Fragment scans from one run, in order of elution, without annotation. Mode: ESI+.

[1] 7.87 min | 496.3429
86.0960 (144), 95.0835 (68), 104.1052 (574), 125.0009 (249), 166.0641 (120), 181.0268 (121), 184.0708 (800), 185.0801 (65), 240.0978 (66), 254.0854 (47), 293.1521 (49), 313.2758 (55), 316.1825 (92), 353.3031 (81), 398.7500 (50), 409.2920 (45), 426.5025 (49), 478.3267 (55), 479.3676 (65), 493.3305 (65), 494.3612 (999), 496.3464 (631)

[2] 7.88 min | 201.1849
82.9438 (90), 83.0468 (43), 83.0862 (79), 86.1025 (50), 89.0625 (90), 90.0587 (43), 95.0844 (75), 97.9916 (102), 102.0656 (53), 103.0746 (132), 123.0809 (49), 129.0865 (35), 131.1013 (50), 139.1126 (57), 140.9904 (53), 149.1139 (59), 153.0285 (56), 160.9736 (50), 162.1071 (50), 174.0613 (50), 180.1012 (74), 201.1862 (999)

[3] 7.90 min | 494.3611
86.0963 (77), 87.0432 (46), 87.1007 (46), 104.1054 (498), 105.1068 (56), 124.9994 (330), 165.1109 (48), 184.0732 (999), 185.0724 (59), 293.2036 (57), 350.6831 (48), 371.7648 (80), 398.2486 (59), 422.2581 (53), 431.2417 (63), 433.2619 (50), 462.3386 (51), 478.3217 (53), 479.3557 (50), 486.8034 (67), 492.3792 (88), 494.3635 (916)

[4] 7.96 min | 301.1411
86.9710 (61), 88.0731 (82), 93.0688 (71), 123.0714 (49), 124.1223 (100), 131.0857 (49), 149.0106 (57), 154.9467 (57), 174.9551 (57), 214.1261 (75), 229.1574 (59), 239.1922 (82), 239.2464 (69), 260.9794 (63), 261.1529 (43), 265.2102 (43), 284.1452 (84), 297.1392 (43), 299.1320 (84), 299.1757 (92), 301.1424 (999)

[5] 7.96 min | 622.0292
104.1049 (45), 184.0730 (149), 227.9256 (74), 245.9377 (63), 247.9353 (46), 259.9498 (38), 269.9370 (45), 270.9442 (41), 283.0227 (195), 288.7234 (37), 319.1799 (38), 341.2995 (74), 342.3099 (49), 351.9518 (41), 425.6681 (38), 455.7096 (41), 540.0063 (73), 558.0120 (57), 561.2838 (37), 619.3928 (36), 620.3619 (80), 622.0296 (999)

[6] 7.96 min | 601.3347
89.0597 (101), 97.0968 (57), 104.1054 (154), 129.0578 (59), 161.9573 (54), 173.0319 (69), 175.1653 (57), 184.0728 (518), 185.0801 (53), 290.1585 (57), 331.2012 (67), 335.0715 (134), 341.2520 (77), 341.3031 (999), 342.3087 (549), 343.3087 (56), 379.0970 (60), 389.2694 (56), 543.0215 (53), 563.1443 (63), 598.3854 (527), 599.3890 (501)

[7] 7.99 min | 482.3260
170.9158 (180), 184.0707 (262), 185.0773 (165), 192.1073 (137), 241.1896 (145), 246.0620 (145), 255.1217 (165), 281.2228 (172), 297.1260 (192), 310.3154 (227), 341.2330 (149), 341.3068 (999), 342.3124 (243), 348.1463 (168), 365.1784 (141), 372.8617 (157), 380.2506 (188), 403.2863 (184), 420.7426 (145), 468.3690 (161), 480.3330 (270), 482.3277 (172)

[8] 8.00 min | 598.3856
104.1070 (367), 105.0346 (97), 157.0209 (107), 184.0708 (999), 202.0839 (135), 211.1623 (85), 221.1590 (107), 230.1169 (105), 240.0998 (87), 250.7998 (92), 257.0908 (85), 258.1082 (137), 307.2210 (125), 327.1373 (90), 341.3047 (192), 367.1880 (135), 417.2285 (85), 496.5984 (112), 543.3114 (87), 552.8914 (87), 596.4020 (112), 598.3898 (627)

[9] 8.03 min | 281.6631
86.0972 (289), 107.0853 (118), 112.9834 (126), 125.0010 (488), 125.1301 (123), 131.0027 (278), 135.9231 (152), 136.9301 (261), 150.0254 (121), 152.0422 (180), 160.9612 (129), 162.9473 (463), 180.9553 (152), 181.0226 (174), 184.0730 (834), 195.1737 (129), 198.9666 (107), 205.1942 (107), 218.1200 (140), 240.0984 (999), 245.0963 (121), 258.0382 (166)

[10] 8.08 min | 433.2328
93.0694 (78), 107.0879 (71), 135.1164 (80), 171.0079 (71), 175.0145 (63), 192.9595 (73), 199.1419 (63), 203.1909 (91), 233.1513 (73), 300.1787 (61), 313.2759 (185), 314.2765 (119), 317.1872 (63), 347.2041 (75), 349.2793 (73), 359.1573 (65), 366.2386 (75), 384.7305 (104), 391.1690 (73), 399.2346 (69), 410.7621 (88), 433.2343 (999)

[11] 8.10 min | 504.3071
91.0482 (45), 180.0644 (49), 184.0742 (61), 215.1761 (68), 234.0714 (48), 262.2506 (63), 271.0994 (53), 341.3115 (228), 342.3123 (56), 392.8339 (49), 398.7660 (45), 439.8316 (59), 443.2545 (143), 448.2526 (49), 461.2654 (394), 462.2700 (218), 467.3273 (48), 483.1048 (53), 486.3187 (73), 501.3219 (180), 502.3217 (52), 504.3079 (999)

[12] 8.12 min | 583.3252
85.1031 (130), 95.0826 (266), 114.9510 (122), 155.0092 (698), 184.0731 (663), 210.0887 (145), 261.8612 (151), 279.1285 (122), 299.9012 (127), 337.2116 (125), 341.3081 (999), 342.3015 (209), 402.1720 (133), 465.2345 (353), 501.2986 (145), 510.2137 (145), 524.3581 (127), 526.2936 (310), 580.3340 (174), 580.4031 (269), 581.3932 (336), 583.3205 (324)

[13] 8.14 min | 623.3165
153.0672 (37), 184.0734 (234), 212.9211 (37), 227.9282 (47), 265.0092 (133), 283.0206 (227), 287.9473 (64), 341.2993 (232), 413.9777 (46), 443.2514 (234), 444.2540 (51), 444.2854 (40), 461.2591 (86), 462.2691 (44), 475.9893 (41), 540.0036 (80), 541.0054 (40), 558.0086 (62), 605.3104 (41), 620.3889 (82), 621.4016 (86), 623.3168 (999)

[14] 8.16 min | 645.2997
109.0644 (150), 129.0931 (175), 184.0744 (302), 210.9683 (127), 286.9915 (519), 301.1509 (127), 315.8806 (185), 415.4442 (130), 422.7526 (137), 435.1771 (130), 459.2906 (181), 465.2386 (544), 466.2372 (344), 470.3388 (150), 475.7289 (143), 500.2871 (165), 503.4272 (130), 529.6879 (127), 642.8855 (178), 643.2966 (127), 643.4227 (627), 645.2992 (999)

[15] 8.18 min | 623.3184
151.0711 (94), 175.1144 (72), 184.0736 (222), 203.0504 (97), 226.9085 (73), 267.9412 (176), 283.0169 (236), 300.6747 (73), 331.9561 (92), 341.3046 (229), 342.3069 (184), 343.3080 (80), 357.0545 (90), 393.9683 (87), 415.9769 (115), 443.2487 (162), 479.2533 (87), 540.0038 (110), 620.3936 (100), 621.3079 (93), 621.4078 (90), 623.3129 (999)

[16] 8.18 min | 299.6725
83.0844 (317), 109.1005 (276), 139.0306 (292), 148.0379 (268), 150.0898 (341), 158.0412 (617), 162.9445 (861), 167.0434 (658), 180.9571 (300), 182.0879 (317), 184.0756 (674), 192.9539 (276), 210.9707 (300), 216.9723 (609), 224.1028 (422), 228.9774 (658), 268.9976 (422), 280.2329 (357), 283.2078 (276), 283.2527 (366), 291.1702 (999), 299.6768 (439)

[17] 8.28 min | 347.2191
80.9490 (63), 93.0682 (100), 121.0930 (74), 185.0386 (74), 221.0541 (76), 223.1182 (88), 239.1769 (57), 245.1970 (82), 258.1050 (65), 277.1814 (45), 278.2780 (43), 278.8917 (57), 289.1779 (57), 302.1980 (47), 307.1277 (41), 309.0486 (55), 313.2497 (70), 315.0538 (70), 329.2477 (57), 331.2311 (72), 341.2355 (72), 347.2206 (999)

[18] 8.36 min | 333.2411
81.0686 (58), 109.0989 (34), 122.0125 (50), 131.0881 (55), 184.0732 (56), 201.1638 (56), 222.0915 (61), 223.1045 (36), 231.0754 (48), 234.0432 (47), 238.2256 (73), 256.0287 (61), 273.2162 (48), 275.1282 (55), 291.1734 (95), 295.0439 (63), 314.0272 (47), 315.2380 (45), 321.1738 (77), 331.2228 (155), 331.3193 (63), 333.2411 (999)

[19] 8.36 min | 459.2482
93.0701 (83), 113.0559 (131), 123.1152 (91), 165.0920 (422), 166.0874 (111), 184.0750 (198), 191.2325 (115), 225.0594 (81), 236.9934 (85), 238.9429 (91), 287.0285 (87), 296.0541 (85), 303.6767 (215), 304.1232 (85), 308.2311 (81), 375.7894 (104), 395.2886 (81), 409.3272 (102), 438.7876 (89), 457.2145 (104), 457.2760 (87), 459.2491 (999)

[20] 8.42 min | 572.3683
86.0585 (135), 87.0844 (187), 104.1058 (257), 105.1089 (146), 125.0026 (142), 147.1144 (173), 151.0614 (146), 164.9156 (201), 167.0586 (135), 180.1071 (166), 184.0743 (361), 225.1387 (153), 249.1110 (139), 336.0327 (156), 361.1977 (142), 367.3218 (274), 452.9948 (135), 480.7773 (142), 513.3082 (385), 514.3022 (194), 570.3649 (375), 572.3751 (999)

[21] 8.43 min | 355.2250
99.0743 (99), 133.0991 (84), 142.0758 (84), 161.1193 (87), 177.1250 (84), 184.0704 (272), 199.9393 (77), 230.1424 (120), 235.0263 (75), 266.0404 (89), 267.1664 (89), 298.2798 (77), 307.2992 (137), 313.2205 (91), 314.0916 (132), 318.8851 (96), 319.2590 (130), 323.2554 (101), 331.3055 (99), 337.2549 (84), 353.2844 (118), 355.2250 (999)

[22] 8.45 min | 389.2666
93.0659 (104), 96.0899 (76), 107.0407 (80), 113.0581 (100), 127.0357 (72), 177.0201 (65), 184.0809 (87), 201.1719 (78), 207.0552 (100), 209.0089 (78), 211.1500 (78), 236.1167 (78), 283.6849 (72), 296.7289 (65), 311.2327 (65), 338.6564 (108), 340.3803 (80), 358.6949 (85), 371.2588 (93), 387.2039 (72), 387.2525 (460), 389.2695 (999)

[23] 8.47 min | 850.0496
86.0967 (112), 125.0009 (84), 129.1013 (135), 130.0641 (41), 141.9926 (70), 184.0731 (999), 185.0755 (46), 249.1114 (55), 283.1646 (50), 294.0167 (41), 327.0429 (43), 457.1966 (55), 471.1878 (58), 471.9561 (65), 532.3734 (86), 563.9612 (63), 665.2845 (47), 808.0052 (540), 808.9841 (67), 830.5474 (94), 834.6234 (44), 846.5424 (147)

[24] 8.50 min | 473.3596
107.0830 (98), 147.0795 (159), 151.1130 (105), 173.0916 (96), 189.1679 (105), 191.1015 (96), 191.1825 (98), 198.1143 (114), 198.9606 (102), 205.1666 (96), 207.1354 (118), 228.1805 (157), 245.1615 (123), 253.0889 (118), 257.2332 (123), 259.1611 (127), 325.2763 (102), 403.2794 (109), 431.7282 (109), 435.2407 (105), 455.3547 (98), 473.3547 (999)

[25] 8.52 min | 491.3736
109.0975 (432), 133.0974 (201), 159.1177 (382), 159.1475 (210), 184.0731 (501), 217.1689 (243), 221.1356 (308), 249.1888 (288), 313.2457 (214), 317.2442 (321), 343.2643 (444), 361.2357 (214), 377.2675 (341), 379.2722 (218), 413.3245 (243), 437.3477 (251), 455.3560 (625), 456.3464 (201), 473.3587 (999), 474.3677 (584), 475.3713 (238), 491.3698 (432)

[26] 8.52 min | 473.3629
81.0691 (96), 147.0793 (99), 147.1163 (190), 162.1320 (104), 163.1501 (142), 169.0983 (139), 183.0352 (94), 184.0715 (222), 207.1771 (94), 215.1299 (96), 248.8138 (121), 319.2536 (96), 327.2081 (142), 360.2629 (131), 401.3340 (110), 411.2175 (104), 412.3419 (99), 432.2566 (131), 435.2537 (225), 444.7976 (112), 448.7823 (104), 473.3607 (999)

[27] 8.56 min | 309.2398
80.9463 (94), 133.9555 (94), 141.0677 (89), 159.0109 (86), 180.9516 (83), 201.0706 (75), 212.8955 (86), 215.0377 (97), 230.1348 (105), 237.1480 (86), 239.1544 (89), 249.1029 (94), 249.1881 (70), 253.1100 (86), 253.2499 (86), 255.0691 (86), 258.1126 (132), 259.0230 (161), 267.1919 (83), 292.1286 (110), 307.2990 (91), 309.2433 (999)

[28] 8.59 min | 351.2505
82.0659 (99), 86.0952 (108), 89.0592 (108), 107.0520 (116), 122.0303 (110), 124.9961 (93), 147.0668 (127), 184.0703 (272), 193.0838 (88), 199.1670 (96), 202.1088 (108), 224.0704 (136), 230.1358 (85), 264.2604 (88), 269.2206 (79), 283.0321 (82), 285.1252 (161), 322.3141 (93), 331.3061 (170), 349.1932 (85), 349.2771 (175), 351.2477 (999)

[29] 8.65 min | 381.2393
119.0822 (64), 131.0867 (57), 133.9781 (74), 136.0060 (54), 137.0617 (51), 145.0402 (69), 159.1232 (65), 184.0760 (88), 186.8695 (70), 202.0226 (52), 215.0927 (59), 268.2234 (56), 305.2184 (51), 339.1481 (52), 341.1620 (56), 342.7345 (60), 343.1902 (60), 364.3000 (105), 378.9519 (60), 379.0997 (74), 379.3168 (67), 381.2433 (999)

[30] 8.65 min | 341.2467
81.0712 (110), 83.0481 (115), 85.1020 (102), 107.0839 (100), 117.0646 (110), 127.0531 (97), 133.0966 (243), 151.1535 (138), 163.1099 (112), 183.1147 (169), 184.0741 (135), 202.0963 (100), 225.1362 (123), 243.2020 (100), 271.1635 (115), 273.1821 (107), 281.2310 (217), 283.1713 (120), 297.0424 (105), 309.2311 (202), 320.9434 (100), 341.2485 (999)

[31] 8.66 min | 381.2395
102.0892 (72), 116.9686 (64), 123.0754 (64), 125.0003 (53), 143.0942 (62), 167.1118 (83), 184.0685 (71), 234.9905 (83), 236.2349 (41), 237.1612 (46), 248.9555 (55), 252.0398 (62), 264.2772 (55), 309.2177 (50), 314.0419 (79), 317.2466 (76), 324.3850 (65), 335.2852 (57), 363.2265 (59), 379.2031 (83), 379.2634 (74), 381.2343 (999)

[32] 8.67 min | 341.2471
81.0684 (152), 91.0480 (145), 93.0675 (181), 115.0548 (174), 117.0669 (286), 128.0634 (123), 136.9119 (116), 147.1137 (246), 149.0960 (119), 159.1180 (123), 179.0900 (138), 183.1113 (250), 197.0982 (138), 213.1137 (116), 221.1456 (116), 223.1429 (159), 227.1772 (145), 243.1732 (127), 277.2133 (134), 315.0975 (130), 321.2812 (156), 341.2502 (999)

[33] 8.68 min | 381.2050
81.0698 (89), 84.0816 (66), 124.9856 (53), 132.0850 (60), 149.0274 (104), 176.0517 (73), 213.0236 (113), 217.1907 (58), 223.9766 (64), 248.1150 (106), 260.1098 (60), 274.8183 (80), 275.0756 (64), 301.1119 (75), 301.8790 (66), 321.1115 (66), 322.2479 (115), 325.1319 (58), 361.2713 (73), 363.3679 (71), 379.2420 (73), 381.2045 (999)

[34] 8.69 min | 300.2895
83.0860 (362), 95.0802 (396), 97.0984 (999), 105.0647 (586), 129.0579 (551), 131.0878 (517), 147.1222 (603), 153.1322 (500), 226.9102 (517), 227.0556 (896), 231.1380 (551), 250.2625 (706), 257.0802 (345), 263.0020 (517), 283.2703 (586), 284.3081 (500), 285.1424 (517), 294.8199 (551), 298.7572 (276)

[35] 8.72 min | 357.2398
84.0734 (36), 85.0984 (29), 111.0100 (31), 126.0831 (33), 132.0349 (38), 135.1148 (39), 139.0393 (31), 164.1449 (53), 181.0730 (43), 187.0714 (38), 187.1501 (35), 203.1838 (29), 221.1553 (28), 231.1445 (45), 243.2061 (29), 246.1479 (32), 270.1178 (44), 293.8799 (35), 294.2486 (35), 311.1230 (41), 355.2727 (113), 357.2390 (999)

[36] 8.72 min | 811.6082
124.9993 (51), 184.0729 (999), 185.0755 (105), 807.5788 (71), 808.5722 (41), 811.6053 (90)

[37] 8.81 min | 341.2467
96.0828 (115), 119.0854 (206), 139.1124 (121), 157.1087 (197), 167.0358 (136), 171.1132 (200), 173.0965 (180), 187.1057 (118), 189.1709 (121), 195.1155 (174), 197.1520 (127), 207.1439 (139), 219.0221 (141), 219.1391 (156), 220.1381 (150), 259.2105 (153), 266.1931 (127), 279.0651 (124), 281.1926 (206), 292.1991 (124), 314.2375 (127), 341.2493 (999)

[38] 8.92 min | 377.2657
102.0905 (50), 117.0708 (23), 119.0849 (43), 146.1060 (28), 171.0497 (24), 184.0731 (41), 185.1324 (22), 207.1263 (32), 209.0730 (28), 212.1535 (21), 213.1302 (22), 225.1662 (24), 229.1223 (22), 229.1899 (26), 243.0707 (24), 243.1212 (22), 251.1254 (28), 283.2633 (24), 286.1085 (24), 375.1180 (28), 375.2392 (64), 377.2667 (999)

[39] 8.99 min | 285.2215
81.0688 (142), 117.0712 (103), 135.1080 (107), 138.0926 (142), 141.0707 (414), 143.0826 (188), 145.1068 (181), 155.0810 (133), 159.0798 (103), 160.0839 (120), 166.0772 (103), 171.1174 (120), 182.1094 (123), 201.1597 (281), 228.1134 (113), 241.1927 (184), 243.1355 (217), 261.1498 (162), 267.2058 (611), 267.2377 (129), 268.2160 (226), 285.2231 (999)

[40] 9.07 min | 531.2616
160.9959 (24), 203.0895 (30), 255.1732 (26), 263.0451 (41), 264.0508 (27), 304.3354 (29), 319.1144 (40), 320.1090 (22), 329.9050 (24), 351.1602 (26), 375.1673 (125), 376.1833 (46), 419.1069 (22), 420.3002 (23), 431.2382 (63), 487.2942 (38), 501.2219 (25), 515.2491 (37), 515.3762 (27), 516.3740 (23), 529.3484 (38), 531.2617 (999)

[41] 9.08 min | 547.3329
263.0461 (581), 319.1094 (534), 320.1121 (64), 375.1706 (999), 376.1747 (173), 431.2373 (383), 432.2399 (72), 487.2979 (851), 488.2995 (309), 489.3054 (50), 509.2792 (175), 510.2806 (46)

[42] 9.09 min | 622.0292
86.0951 (45), 124.9987 (71), 183.0295 (35), 184.0728 (867), 185.0783 (48), 186.9599 (76), 227.9265 (51), 265.9448 (49), 269.9413 (42), 283.1339 (50), 285.9522 (37), 301.2097 (40), 333.2127 (44), 351.9531 (45), 455.9837 (41), 477.9927 (91), 540.0071 (120), 619.4797 (191), 620.4910 (115), 622.0311 (999)

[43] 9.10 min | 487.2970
263.0466 (758), 264.0514 (96), 319.1095 (446), 320.1093 (53), 375.1726 (999), 376.1754 (217), 377.1775 (42), 431.2353 (855), 432.2378 (279), 433.2373 (61), 449.2463 (43), 487.2997 (878)

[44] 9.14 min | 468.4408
107.0854 (49), 141.1316 (37), 159.1146 (41), 177.1700 (42), 184.0777 (54), 203.1815 (39), 266.0746 (38), 291.2306 (72), 311.2916 (439), 312.2953 (80), 328.3230 (51), 368.3506 (848), 369.3603 (176), 403.3520 (88), 404.6540 (40), 415.3591 (42), 429.3264 (51), 431.3603 (55), 433.3633 (60), 434.3782 (68), 449.3697 (52), 468.4427 (999)

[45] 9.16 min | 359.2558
81.0661 (50), 83.0870 (59), 95.0829 (44), 98.9820 (37), 123.0773 (41), 146.9608 (59), 147.0828 (45), 149.1237 (63), 227.0949 (38), 236.9941 (40), 254.2428 (44), 274.1022 (37), 319.9613 (40), 320.2647 (47), 327.2390 (60), 331.3053 (40), 332.3233 (54), 335.1862 (53), 347.1960 (46), 357.2350 (60), 357.2697 (44), 359.2545 (999)

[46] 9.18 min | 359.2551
95.0844 (66), 97.1014 (67), 146.0517 (66), 159.0111 (29), 174.1134 (49), 183.1177 (96), 249.2014 (86), 256.2041 (44), 259.1971 (47), 262.1215 (50), 276.2014 (47), 301.2491 (25), 320.2714 (59), 335.1934 (66), 339.2570 (59), 341.1517 (61), 357.2470 (79), 359.2541 (999)

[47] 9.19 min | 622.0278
97.1010 (83), 124.9994 (78), 184.0732 (922), 185.0721 (194), 191.0516 (87), 226.9868 (58), 229.9028 (55), 229.9275 (56), 245.9337 (51), 269.9365 (91), 274.9321 (77), 285.9527 (53), 287.9464 (92), 331.9439 (75), 340.1815 (69), 353.9672 (52), 477.9694 (52), 478.3090 (53), 540.0080 (187), 619.4861 (245), 620.4874 (115), 622.0301 (999)

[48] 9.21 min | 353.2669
83.0853 (44), 87.0440 (66), 95.0141 (65), 95.0814 (67), 97.0999 (46), 99.0625 (69), 124.1178 (51), 125.0887 (61), 178.2113 (50), 178.8898 (58), 184.0728 (75), 223.8685 (49), 264.2678 (47), 295.9231 (50), 303.2273 (50), 307.2777 (63), 313.2950 (109), 331.2133 (49), 331.3084 (116), 350.7652 (51), 351.2563 (50), 353.2656 (999)

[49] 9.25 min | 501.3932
93.0689 (93), 95.0850 (177), 123.1140 (111), 135.0787 (81), 174.1444 (76), 184.0700 (180), 229.1581 (77), 251.1601 (76), 279.2291 (95), 329.2551 (73), 359.2650 (122), 372.7761 (73), 375.1700 (149), 389.2686 (77), 393.3128 (105), 405.7933 (69), 465.3763 (116), 466.3709 (78), 483.3794 (145), 484.3801 (76), 487.2960 (131), 501.3953 (999)

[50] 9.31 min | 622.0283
133.0995 (57), 135.0533 (40), 149.1290 (47), 181.0593 (40), 184.0707 (126), 228.9051 (56), 269.9385 (79), 308.1494 (40), 319.2285 (41), 331.9479 (51), 332.9497 (41), 339.2580 (40), 363.3301 (39), 373.9680 (42), 415.9801 (55), 509.2353 (41), 509.2751 (37), 540.0071 (122), 540.9843 (38), 584.2702 (58), 619.4700 (62), 622.0291 (999)

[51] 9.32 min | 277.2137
87.0413 (121), 92.9968 (125), 93.0688 (99), 121.0993 (195), 123.1135 (121), 131.0840 (88), 137.0793 (73), 149.0227 (121), 157.0751 (213), 171.0644 (84), 181.1218 (114), 204.0645 (176), 213.0745 (180), 221.1198 (103), 232.9971 (88), 244.1248 (136), 277.2151 (999)

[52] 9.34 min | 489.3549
81.0726 (33), 129.0681 (40), 167.0684 (33), 241.9237 (29), 263.0492 (36), 319.1079 (61), 324.6773 (31), 331.2147 (44), 334.2299 (30), 337.1215 (30), 350.7573 (32), 371.2129 (34), 375.1772 (39), 376.1855 (33), 431.2322 (40), 431.2482 (45), 432.2329 (44), 445.2353 (34), 472.7654 (29), 487.2987 (135), 487.3350 (217), 489.3572 (999)

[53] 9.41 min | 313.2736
83.0875 (155), 95.0861 (99), 119.0893 (95), 149.1298 (158), 166.0911 (82), 167.0297 (46), 184.0733 (112), 186.2216 (82), 193.2428 (102), 257.2504 (131), 258.1289 (151), 261.2243 (92), 311.2332 (79), 311.2570 (62), 313.2748 (999)

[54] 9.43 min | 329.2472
81.0715 (102), 93.0689 (125), 119.0846 (123), 121.1021 (130), 131.0862 (148), 133.0993 (104), 141.0695 (119), 149.1308 (104), 159.1143 (165), 161.1306 (107), 163.1477 (140), 169.1013 (145), 171.1224 (92), 173.1343 (89), 175.1420 (101), 187.1506 (152), 189.1280 (89), 195.1166 (89), 203.1753 (100), 239.2420 (143), 285.2245 (106), 329.2487 (999)

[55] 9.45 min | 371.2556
124.0841 (158), 129.0755 (135), 161.0999 (112), 168.0884 (139), 184.0706 (143), 213.0398 (123), 243.2054 (112), 253.2845 (112), 261.0692 (123), 285.2268 (116), 303.0489 (135), 305.0189 (112), 315.3064 (154), 319.2650 (139), 330.2500 (100), 333.1994 (104), 355.0798 (181), 369.1659 (212), 369.2368 (208), 369.3390 (108), 369.3821 (235), 371.2541 (999)

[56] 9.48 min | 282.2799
83.0843 (118), 97.0657 (115), 97.0987 (152), 99.0456 (145), 109.1021 (165), 111.1083 (128), 114.0925 (145), 121.1037 (162), 124.1193 (138), 140.1099 (101), 153.1241 (270), 166.1257 (155), 167.0708 (162), 195.1404 (172), 241.1282 (135), 245.2219 (105), 247.2442 (179), 251.1346 (108), 265.1799 (115), 265.2536 (169), 271.1718 (118), 282.2802 (999)

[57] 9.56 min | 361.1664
78.0555 (162), 79.0208 (171), 128.9825 (195), 148.9892 (268), 151.0034 (276), 174.9841 (183), 188.9877 (187), 189.0061 (179), 192.0499 (187), 205.0174 (260), 215.0192 (231), 223.0235 (634), 225.0471 (207), 229.0379 (353), 233.2285 (191), 251.0382 (211), 264.2683 (272), 265.0560 (166), 267.0634 (187), 329.0018 (171), 359.2523 (219), 361.1631 (999)

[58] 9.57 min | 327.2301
95.0862 (53), 97.0979 (73), 105.0697 (111), 117.0328 (81), 119.0535 (93), 119.0872 (126), 156.8897 (88), 181.1607 (116), 184.0747 (73), 209.1116 (119), 235.1954 (71), 243.2389 (86), 253.1165 (30), 255.1619 (61), 266.2577 (108), 279.0768 (106), 283.2442 (81), 287.0962 (101), 302.8904 (73), 325.1662 (119), 325.2249 (114), 327.2287 (999)

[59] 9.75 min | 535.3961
93.0684 (110), 97.0995 (171), 112.8443 (113), 141.1263 (131), 145.1019 (152), 148.1179 (171), 184.0724 (136), 265.2562 (115), 339.2529 (898), 340.2557 (206), 369.2773 (136), 373.2802 (157), 384.3249 (117), 389.2785 (120), 403.3589 (181), 486.2731 (113), 502.3909 (178), 519.4015 (188), 532.4260 (117), 533.3318 (129), 533.3915 (408), 535.3917 (999)

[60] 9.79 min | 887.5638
79.0547 (76), 95.0843 (118), 97.1047 (72), 109.1027 (81), 119.0862 (100), 129.0685 (81), 166.0603 (67), 184.0741 (646), 185.0731 (81), 211.0299 (59), 230.0546 (60), 283.0204 (55), 341.3077 (316), 342.3132 (98), 395.3085 (84), 577.1633 (69), 627.5363 (999), 628.5358 (373), 629.5438 (277), 669.5121 (55), 884.1182 (59), 884.5338 (78)

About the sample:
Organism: Homo sapiens
Mass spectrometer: maXis 4G
Preparation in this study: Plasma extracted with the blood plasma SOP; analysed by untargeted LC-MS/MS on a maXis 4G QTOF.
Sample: material: blood plasma; clinical group: liver cirrhosis
Project: Nobel twin study blood plasma
